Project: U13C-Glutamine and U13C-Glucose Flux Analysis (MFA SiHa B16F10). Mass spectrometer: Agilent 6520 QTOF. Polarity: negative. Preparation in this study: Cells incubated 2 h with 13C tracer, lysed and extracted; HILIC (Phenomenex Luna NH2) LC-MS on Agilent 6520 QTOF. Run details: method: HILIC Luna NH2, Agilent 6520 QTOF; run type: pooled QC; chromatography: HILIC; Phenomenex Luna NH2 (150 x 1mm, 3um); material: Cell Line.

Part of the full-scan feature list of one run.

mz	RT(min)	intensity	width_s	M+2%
320.067	20.11	1.4e3	13	-
550.768	20.12	1.4e3	53	-
196.996	20.14	1.7e3	65	-
372.043	20.14	1.5e3	9	-
288.912	20.16	2.1e3	59	-
332.870	20.16	1.6e3	16	-
177.038	20.17	1.6e3	5	-
248.974	20.17	1.6e3	71	-
382.546	20.17	1.5e3	10	-
595.783	20.17	1.2e3	9	-
270.933	20.19	4.3e3	31	-
308.081	20.19	3.2e3	111	-
272.881	20.21	3.4e3	25	-
233.048	20.21	1.7e3	12	-
252.871	20.21	1.3e3	70	-
552.814	20.26	2.5e3	34	-
236.865	20.26	1.9e3	22	-
134.974	20.26	1.6e3	57	-
452.823	20.26	1.3e3	72	-
356.849	20.27	1.3e3	28	-
216.919	20.27	1.2e3	27	-
192.071	20.29	1.4e3	88	-
491.801	20.29	1.2e3	15	-
249.022	20.31	1.8e3	48	-
198.958	20.31	1.3e3	36	-
168.966	20.31	1.3e3	31	-
265.006	20.32	1.3e3	28	-
194.906	20.34	3.2e3	21	-
272.092	20.34	1.6e3	74	-
358.876	20.34	1.3e3	15	-
192.954	20.37	1.9e3	6	-
447.275	20.39	1.2e3	90	-
177.034	20.41	1.9e3	12	-
314.889	20.42	1.7e3	23	-
296.882	20.44	1.3e3	54	-
449.106	20.44	1.3e3	20	-
364.895	20.46	1.2e3	8	-
330.849	20.47	3.6e3	149	-
276.929	20.47	1.2e3	21	-
272.882	20.49	3.3e3	159	-
